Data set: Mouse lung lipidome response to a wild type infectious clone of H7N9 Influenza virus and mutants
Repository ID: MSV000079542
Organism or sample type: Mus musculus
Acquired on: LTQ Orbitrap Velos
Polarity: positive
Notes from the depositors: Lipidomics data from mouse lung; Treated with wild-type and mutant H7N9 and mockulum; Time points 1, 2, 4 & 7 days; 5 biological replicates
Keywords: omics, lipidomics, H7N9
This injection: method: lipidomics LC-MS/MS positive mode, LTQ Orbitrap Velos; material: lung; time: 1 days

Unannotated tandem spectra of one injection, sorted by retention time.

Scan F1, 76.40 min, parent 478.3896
m/z	RelativeIntensity
433.2834	100
433.9713	4
460.3641	24
461.3687	14

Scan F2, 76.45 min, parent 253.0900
m/z	RelativeIntensity
100.1122	5
108.9265	45
116.9680	4
126.9370	11
132.9628	15
150.9734	4
168.9839	100
195.0362	4
211.0307	19

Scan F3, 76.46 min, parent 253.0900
m/z	RelativeIntensity
123.1253	4
168.9407	9
193.0482	13
194.9973	13
207.1865	5
210.9518	100
217.1523	11
235.1473	52

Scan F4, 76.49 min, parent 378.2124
m/z	RelativeIntensity
95.1061	9
97.0435	20
99.0955	15
111.1527	10
113.1257	15
115.0475	10
123.1308	7
137.0762	7
140.8744	14
219.1148	7
248.1737	11
278.1910	10
315.1519	14
318.2233	17
319.3491	11
320.2356	8
333.2875	26
342.2976	12
343.2307	14
359.3511	17
360.2612	100
361.1635	64

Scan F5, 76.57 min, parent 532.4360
m/z	RelativeIntensity
123.1609	7
402.3989	5
415.1526	8
433.2763	53
458.3748	4
469.0977	6
472.4807	16
474.4019	7
475.4732	6
487.1745	8
497.3569	7
514.4024	57
515.3671	100

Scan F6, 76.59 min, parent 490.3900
m/z	RelativeIntensity
123.0574	7
307.1854	5
360.3809	6
391.3576	100
392.2133	5
409.2823	4
415.2833	4
416.2422	5
427.3037	12
430.2591	15
432.4454	11
433.4807	7
439.2507	6
444.3504	8
445.3486	40
455.3239	14
471.4510	4
472.4020	73
473.4012	44

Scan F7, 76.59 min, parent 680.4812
m/z	RelativeIntensity
95.0846	5
100.1122	96
129.0231	5
149.0416	5
212.0210	5
212.0548	6
226.2851	4
311.2987	6
494.2523	22
496.2648	14
512.2645	16
549.3096	20
550.3159	100
568.3238	8
605.3790	11
606.3789	80
662.4398	27
662.6793	7
680.4802	12

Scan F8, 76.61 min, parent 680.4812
m/z	RelativeIntensity
568.4441	6
606.3582	8
608.4153	5
617.6932	7
620.4880	5
622.4719	6
623.5221	6
624.4590	25
635.3094	7
644.6472	5
645.5663	6
662.4991	100
663.5618	23

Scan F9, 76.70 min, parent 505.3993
m/z	RelativeIntensity
283.2543	7
309.3536	5
313.0919	6
323.2902	7
369.9905	6
405.4217	6
406.2635	5
415.8538	4
420.3592	4
445.3394	12
447.1749	18
448.0125	4
460.4059	11
461.3269	5
469.4915	7
486.4706	4
487.4832	100
488.5517	31

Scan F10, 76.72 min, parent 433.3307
m/z	RelativeIntensity
85.1139	31
99.0849	16
127.0407	55
141.0752	64
148.9881	18
210.9479	4
275.0853	100
289.0911	92
293.1353	29
307.1726	27
318.9131	5
320.9060	34
322.9134	31
375.0535	5
415.3683	18

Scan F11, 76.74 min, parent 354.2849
m/z	RelativeIntensity
103.0254	100
175.0265	69
336.3329	7
337.2045	31

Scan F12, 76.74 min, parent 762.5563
m/z	RelativeIntensity
100.1121	100
184.0731	65
495.2649	8
551.3271	15
607.3903	11

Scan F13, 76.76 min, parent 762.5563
m/z	RelativeIntensity
183.9590	13
607.4047	10
663.4506	100
744.7625	10

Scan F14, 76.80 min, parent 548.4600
m/z	RelativeIntensity
95.0857	4
100.1121	100
101.1154	13
305.1380	5

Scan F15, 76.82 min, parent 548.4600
m/z	RelativeIntensity
305.2650	14
306.1630	17
417.4473	6
418.3666	16
448.3420	16
449.4512	60
467.5267	6
472.4078	5
473.3106	5
475.4514	18
485.4759	5
487.5057	6
488.4207	18
489.4514	6
490.2953	13
493.3724	9
503.3921	8
512.4283	6
513.3568	9
529.5323	4
530.4737	100
531.4739	46

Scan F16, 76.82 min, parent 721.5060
m/z	RelativeIntensity
100.1123	20
178.7927	5
184.0731	100
185.0765	14
191.9398	4
254.2722	5
402.3798	6
608.6180	5

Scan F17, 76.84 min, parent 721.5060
m/z	RelativeIntensity
184.1772	29
185.1172	9
465.4502	9
515.4236	8
575.3040	8
591.4377	9
627.3948	8
643.6636	8
647.8475	8
661.5123	59
662.8330	12
663.5920	16
676.7944	8
685.2620	9
686.4241	11
687.4259	10
689.6523	10
693.6946	9
702.8658	18
703.6278	100
704.5685	20
709.9224	8

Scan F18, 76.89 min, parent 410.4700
m/z	RelativeIntensity
100.0706	16
123.0456	9
164.1708	4
181.0822	4
217.0436	10
311.1477	10
350.2802	14
351.3921	9
352.3251	8
364.4268	5
365.3029	6
368.2994	4
369.0974	7
374.2591	9
375.3833	5
392.3163	100
393.2966	46

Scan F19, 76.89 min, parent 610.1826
m/z	RelativeIntensity
100.1122	10
149.0448	19
167.0551	5
221.0841	31
239.0946	14
266.9989	6
281.0511	17
283.2633	5
285.0096	34
299.0617	20
344.9760	5
355.0697	100
400.9843	13
415.0365	9
418.9950	7

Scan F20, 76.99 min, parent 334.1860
m/z	RelativeIntensity
97.0939	36
99.0940	22
101.0490	37
109.0170	24
113.0976	21
115.0538	17
123.1362	23
149.0304	23
150.9096	10
155.0556	10
169.0852	22
171.1062	42
183.1580	10
204.1667	15
243.1216	10
276.2715	10
288.2744	12
289.1941	13
299.1832	20
306.2769	10
316.1942	62
317.1390	100

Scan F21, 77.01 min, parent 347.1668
m/z	RelativeIntensity
111.1076	6
123.0611	7
150.9921	13
163.1477	6
179.1380	9
225.2801	6
231.2567	7
237.0663	15
259.2078	6
271.1163	7
283.1574	6
285.3495	6
287.1267	18
289.1747	17
290.3197	6
301.2140	11
302.1884	10
305.0384	17
311.2166	16
312.2300	6
329.2210	100
330.2353	33

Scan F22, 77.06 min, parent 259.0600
m/z	RelativeIntensity
59.0909	10
109.0309	15
111.0906	9
119.1323	10
125.0365	11
147.1389	21
151.0884	14
157.0280	13
161.1352	10
179.1477	12
181.0750	12
185.1241	27
198.1336	12
199.0999	60
201.1494	22
203.2200	20
213.9484	25
217.1011	29
221.0140	9
231.2006	22
241.1168	100
242.1121	72

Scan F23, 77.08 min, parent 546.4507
m/z	RelativeIntensity
447.3718	100
528.6217	11
529.4955	16

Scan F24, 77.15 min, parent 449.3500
m/z	RelativeIntensity
99.0877	22
100.0849	13
141.0754	87
142.1152	64
143.1387	15
149.0022	6
149.9931	8
289.2158	46
290.1922	100
291.1292	90
307.1579	11
308.2308	26
309.1826	33
361.3356	8
389.3025	14
391.2141	12
405.4718	5
413.4041	11
430.3967	6
431.3609	77
432.2776	16
433.1291	15

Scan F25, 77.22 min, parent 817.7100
m/z	RelativeIntensity
183.9666	100
185.0312	19
186.0541	6
757.6552	4
759.7452	8
799.1814	13
799.9149	42
800.9044	14

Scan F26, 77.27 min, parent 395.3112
m/z	RelativeIntensity
109.1047	11
111.1244	10
125.0528	6
137.0096	6
151.1228	15
165.0966	12
179.1974	7
191.2456	7
193.1064	9
221.2361	6
233.2713	7
235.2098	8
251.2842	6
289.3123	5
293.2586	6
335.2667	20
336.3582	5
337.2461	8
349.3839	8
359.4235	21
377.2861	100
378.3421	17

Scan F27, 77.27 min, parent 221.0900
m/z	RelativeIntensity
104.9681	3
116.9680	2
118.9837	33
132.9993	2
161.0305	29
179.0411	8
221.0878	100

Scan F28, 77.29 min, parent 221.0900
m/z	RelativeIntensity
123.0561	5
133.0821	7
137.1215	8
147.0632	6
149.1330	6
151.1614	7
161.0837	45
163.0933	9
165.0506	21
175.1484	23
178.9868	23
185.0713	6
193.1081	8
203.1024	100
203.9639	6

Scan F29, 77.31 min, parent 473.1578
m/z	RelativeIntensity
100.1122	5
103.0754	9
116.9679	17
195.0357	100
237.0828	38
361.1566	8
417.2168	13

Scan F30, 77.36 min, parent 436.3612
m/z	RelativeIntensity
100.0544	74
322.9382	6
324.8943	5
337.2106	4
391.2310	100
418.3011	23
419.3036	9
